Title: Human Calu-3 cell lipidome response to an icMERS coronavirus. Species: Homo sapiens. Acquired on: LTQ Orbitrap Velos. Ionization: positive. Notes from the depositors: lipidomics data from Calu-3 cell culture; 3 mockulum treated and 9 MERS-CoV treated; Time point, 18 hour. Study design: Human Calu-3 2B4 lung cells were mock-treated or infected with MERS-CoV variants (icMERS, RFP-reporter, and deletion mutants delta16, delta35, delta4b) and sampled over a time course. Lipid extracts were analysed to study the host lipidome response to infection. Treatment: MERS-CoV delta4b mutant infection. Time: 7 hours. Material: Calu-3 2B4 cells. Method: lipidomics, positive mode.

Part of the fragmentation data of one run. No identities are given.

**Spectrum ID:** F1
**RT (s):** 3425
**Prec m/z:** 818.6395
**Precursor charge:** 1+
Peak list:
184.004 Th, 0.286
619.713 Th, 0.048
633.639 Th, 0.748
635.629 Th, 0.039
676.778 Th, 0.031
677.658 Th, 0.559
695.690 Th, 0.041
720.610 Th, 0.036
758.649 Th, 0.054
759.605 Th, 1.000
760.654 Th, 0.093
775.607 Th, 0.200
//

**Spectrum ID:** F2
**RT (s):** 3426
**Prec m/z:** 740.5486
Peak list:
361.292 Th, 0.150
362.291 Th, 0.248
363.295 Th, 0.161
378.303 Th, 0.659
379.299 Th, 1.000
380.290 Th, 0.511
585.580 Th, 0.032
599.585 Th, 0.202
681.516 Th, 0.148
697.510 Th, 0.051
722.606 Th, 0.284
//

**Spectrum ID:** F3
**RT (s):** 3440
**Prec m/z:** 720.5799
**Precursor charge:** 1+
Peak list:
184.021 Th, 1.000
184.969 Th, 0.189
478.396 Th, 0.038
479.390 Th, 0.057
//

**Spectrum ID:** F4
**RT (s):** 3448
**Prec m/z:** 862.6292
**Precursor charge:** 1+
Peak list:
184.018 Th, 1.000
208.066 Th, 0.031
550.460 Th, 0.044
655.710 Th, 0.046
677.747 Th, 0.143
775.612 Th, 0.101
780.743 Th, 0.048
802.802 Th, 0.046
803.721 Th, 0.036
844.826 Th, 0.061
//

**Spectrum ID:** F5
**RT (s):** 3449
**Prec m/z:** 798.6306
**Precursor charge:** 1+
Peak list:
146.982 Th, 0.144
184.073 Th, 1.000
185.077 Th, 0.161
186.077 Th, 0.050
592.538 Th, 0.051
593.540 Th, 0.031
614.519 Th, 0.076
615.522 Th, 0.051
//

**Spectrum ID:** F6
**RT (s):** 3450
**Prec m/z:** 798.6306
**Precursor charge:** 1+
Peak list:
184.013 Th, 0.519
185.000 Th, 0.102
614.639 Th, 0.120
615.611 Th, 0.082
737.687 Th, 0.084
738.622 Th, 1.000
739.613 Th, 0.568
755.591 Th, 0.075
//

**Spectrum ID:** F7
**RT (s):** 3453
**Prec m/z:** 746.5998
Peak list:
184.017 Th, 1.000
184.997 Th, 0.193
185.994 Th, 0.041
504.430 Th, 0.032
505.439 Th, 0.058
//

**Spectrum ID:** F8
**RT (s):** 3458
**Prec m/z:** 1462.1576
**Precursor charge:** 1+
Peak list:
718.647 Th, 0.892
719.274 Th, 0.030
732.677 Th, 0.129
744.669 Th, 1.000
758.677 Th, 0.143
901.682 Th, 0.061
927.686 Th, 0.068
1403.135 Th, 0.052
//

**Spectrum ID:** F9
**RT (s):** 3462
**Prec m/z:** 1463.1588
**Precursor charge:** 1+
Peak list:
718.705 Th, 0.180
719.743 Th, 0.279
720.716 Th, 1.000
733.736 Th, 0.037
734.732 Th, 0.121
744.705 Th, 0.765
745.709 Th, 0.273
746.796 Th, 0.125
758.727 Th, 0.149
759.753 Th, 0.036
903.794 Th, 0.050
927.812 Th, 0.102
1405.211 Th, 0.073
//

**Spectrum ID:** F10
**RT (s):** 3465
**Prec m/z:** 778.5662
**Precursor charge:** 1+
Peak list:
184.025 Th, 0.075
185.025 Th, 0.032
186.085 Th, 0.032
385.326 Th, 0.206
386.325 Th, 0.334
387.334 Th, 0.205
389.363 Th, 0.278
390.333 Th, 0.735
392.356 Th, 0.750
393.351 Th, 1.000
394.336 Th, 0.460
637.645 Th, 0.030
759.666 Th, 0.123
760.659 Th, 0.409
//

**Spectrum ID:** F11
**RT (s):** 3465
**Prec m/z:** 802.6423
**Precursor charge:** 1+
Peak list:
184.002 Th, 1.000
184.971 Th, 0.194
185.936 Th, 0.049
385.280 Th, 0.040
418.290 Th, 0.171
758.565 Th, 0.089
759.636 Th, 0.056
784.661 Th, 0.039
//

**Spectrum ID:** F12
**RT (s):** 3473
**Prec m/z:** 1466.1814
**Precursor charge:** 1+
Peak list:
718.625 Th, 0.036
719.819 Th, 0.085
720.662 Th, 1.000
721.643 Th, 0.515
722.623 Th, 0.195
734.685 Th, 0.137
735.656 Th, 0.065
744.667 Th, 0.234
745.693 Th, 0.371
746.662 Th, 0.950
747.690 Th, 0.096
748.675 Th, 0.031
758.669 Th, 0.037
759.738 Th, 0.072
760.699 Th, 0.154
903.583 Th, 0.075
928.713 Th, 0.053
929.713 Th, 0.094
1407.154 Th, 0.085
//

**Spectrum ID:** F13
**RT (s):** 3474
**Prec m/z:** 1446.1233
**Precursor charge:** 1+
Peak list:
603.657 Th, 0.338
702.638 Th, 0.066
742.713 Th, 0.049
743.709 Th, 0.111
744.683 Th, 1.000
//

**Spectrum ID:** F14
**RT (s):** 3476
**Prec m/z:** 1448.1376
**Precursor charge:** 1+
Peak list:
603.626 Th, 0.056
604.606 Th, 0.112
605.572 Th, 0.039
703.619 Th, 0.032
744.664 Th, 0.246
745.666 Th, 0.430
746.674 Th, 1.000
//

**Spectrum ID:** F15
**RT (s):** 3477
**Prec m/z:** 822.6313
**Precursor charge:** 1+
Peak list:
184.002 Th, 1.000
184.977 Th, 0.103
639.615 Th, 0.053
763.626 Th, 0.266
//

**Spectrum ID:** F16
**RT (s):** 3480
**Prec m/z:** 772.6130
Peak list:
184.014 Th, 1.000
185.002 Th, 0.197
185.993 Th, 0.056
505.437 Th, 0.047
506.417 Th, 0.032
631.680 Th, 0.130
712.615 Th, 0.059
//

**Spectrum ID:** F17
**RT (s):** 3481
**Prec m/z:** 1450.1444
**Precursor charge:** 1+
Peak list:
629.671 Th, 0.040
704.589 Th, 0.051
705.517 Th, 0.057
706.609 Th, 0.058
718.579 Th, 0.067
732.614 Th, 0.047
744.686 Th, 0.104
745.842 Th, 0.077
746.690 Th, 0.584
747.657 Th, 1.000
748.689 Th, 0.650
//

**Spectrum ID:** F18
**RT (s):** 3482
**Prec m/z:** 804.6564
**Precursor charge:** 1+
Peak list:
184.099 Th, 0.041
385.296 Th, 0.035
386.291 Th, 0.081
387.300 Th, 0.042
418.359 Th, 0.180
419.316 Th, 0.291
420.395 Th, 0.185
605.602 Th, 1.000
619.727 Th, 0.071
635.611 Th, 0.062
663.658 Th, 0.034
745.570 Th, 0.048
746.737 Th, 0.354
786.628 Th, 0.076
//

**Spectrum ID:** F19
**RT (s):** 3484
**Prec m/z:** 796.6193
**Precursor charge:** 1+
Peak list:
183.993 Th, 1.000
184.996 Th, 0.071
527.466 Th, 0.034
613.680 Th, 0.035
654.680 Th, 0.062
655.648 Th, 0.387
737.583 Th, 0.226
//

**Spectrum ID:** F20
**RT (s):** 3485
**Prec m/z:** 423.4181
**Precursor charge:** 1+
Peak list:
331.329 Th, 0.048
349.339 Th, 0.130
351.364 Th, 0.048
369.369 Th, 1.000
423.421 Th, 0.955
//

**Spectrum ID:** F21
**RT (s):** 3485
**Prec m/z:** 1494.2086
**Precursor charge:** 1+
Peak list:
98.984 Th, 0.046
125.000 Th, 0.117
184.073 Th, 1.000
185.077 Th, 0.114
//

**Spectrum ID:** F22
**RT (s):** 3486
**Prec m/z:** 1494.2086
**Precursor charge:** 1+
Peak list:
746.734 Th, 0.757
747.729 Th, 1.000
748.716 Th, 0.373
760.745 Th, 0.104
761.733 Th, 0.152
762.716 Th, 0.056
929.825 Th, 0.052
930.746 Th, 0.093
931.734 Th, 0.038
1435.172 Th, 0.044
//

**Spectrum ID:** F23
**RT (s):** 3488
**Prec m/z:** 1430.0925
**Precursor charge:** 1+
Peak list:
339.249 Th, 0.184
364.222 Th, 0.175
390.241 Th, 0.369
462.402 Th, 0.031
561.582 Th, 0.118
587.592 Th, 0.129
684.541 Th, 0.039
702.535 Th, 0.607
710.587 Th, 0.047
728.559 Th, 1.000
950.759 Th, 0.412
//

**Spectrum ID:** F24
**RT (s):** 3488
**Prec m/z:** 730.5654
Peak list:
184.073 Th, 0.511
293.302 Th, 0.038
339.289 Th, 0.689
340.293 Th, 1.000
341.295 Th, 0.648
390.277 Th, 0.111
391.280 Th, 0.175
392.283 Th, 0.104
//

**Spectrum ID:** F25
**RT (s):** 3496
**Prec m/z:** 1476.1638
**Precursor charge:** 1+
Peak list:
469.451 Th, 0.034
718.793 Th, 0.237
720.800 Th, 0.118
726.425 Th, 0.090
729.741 Th, 0.061
730.800 Th, 0.139
732.738 Th, 1.000
744.771 Th, 0.785
746.787 Th, 0.460
747.676 Th, 0.050
748.755 Th, 0.116
758.796 Th, 0.211
760.925 Th, 0.129
770.871 Th, 0.101
772.682 Th, 0.054
773.657 Th, 0.034
774.700 Th, 0.078
817.836 Th, 0.035
915.820 Th, 0.160
927.798 Th, 0.207
997.137 Th, 0.051
1417.263 Th, 0.062
//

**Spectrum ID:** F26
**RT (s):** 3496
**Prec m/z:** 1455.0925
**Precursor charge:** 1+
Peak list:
339.265 Th, 0.136
361.325 Th, 0.058
364.295 Th, 0.078
390.274 Th, 0.424
392.318 Th, 0.222
393.387 Th, 0.074
563.594 Th, 0.175
587.589 Th, 0.144
611.715 Th, 0.040
612.688 Th, 0.056
702.637 Th, 0.106
703.649 Th, 0.164
704.635 Th, 0.224
710.659 Th, 0.052
728.594 Th, 1.000
752.590 Th, 0.535
753.658 Th, 0.422
754.661 Th, 0.220
953.997 Th, 0.103
954.983 Th, 0.080
975.943 Th, 0.105
976.910 Th, 0.294
//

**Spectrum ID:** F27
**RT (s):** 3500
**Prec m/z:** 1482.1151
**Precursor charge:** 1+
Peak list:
392.334 Th, 0.097
719.628 Th, 0.100
720.667 Th, 0.666
721.702 Th, 0.921
722.604 Th, 0.305
728.856 Th, 0.090
729.637 Th, 0.086
733.758 Th, 0.308
734.636 Th, 0.492
735.704 Th, 0.883
736.688 Th, 0.458
746.680 Th, 0.658
747.667 Th, 1.000
748.736 Th, 0.680
749.590 Th, 0.124
752.745 Th, 0.102
760.615 Th, 0.436
761.701 Th, 0.847
762.578 Th, 0.236
774.811 Th, 0.090
930.557 Th, 0.101
944.898 Th, 0.105
//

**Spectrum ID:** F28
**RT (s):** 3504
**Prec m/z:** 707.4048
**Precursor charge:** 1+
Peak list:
184.008 Th, 0.159
321.996 Th, 0.386
333.331 Th, 0.292
351.366 Th, 1.000
441.345 Th, 0.036
561.657 Th, 0.043
564.677 Th, 0.054
565.629 Th, 0.064
566.618 Th, 0.166
583.607 Th, 0.085
587.690 Th, 0.076
609.651 Th, 0.105
688.812 Th, 0.043
690.297 Th, 0.657
//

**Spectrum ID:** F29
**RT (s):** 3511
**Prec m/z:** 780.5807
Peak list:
387.365 Th, 0.254
388.345 Th, 0.409
389.349 Th, 0.235
392.326 Th, 0.781
393.347 Th, 1.000
394.354 Th, 0.483
418.379 Th, 0.098
419.386 Th, 0.160
420.365 Th, 0.103
588.697 Th, 0.042
600.648 Th, 0.616
602.702 Th, 0.047
611.617 Th, 0.059
618.702 Th, 0.261
638.734 Th, 0.043
639.663 Th, 0.246
721.615 Th, 0.124
761.677 Th, 0.203
762.681 Th, 0.466
//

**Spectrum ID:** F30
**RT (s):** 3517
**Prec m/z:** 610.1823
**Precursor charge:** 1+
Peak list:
147.065 Th, 0.043
149.045 Th, 0.133
221.084 Th, 0.319
239.095 Th, 0.091
266.999 Th, 0.121
281.051 Th, 0.199
285.009 Th, 0.204
299.061 Th, 0.133
355.070 Th, 1.000
400.984 Th, 0.153
415.036 Th, 0.104
418.994 Th, 0.046
//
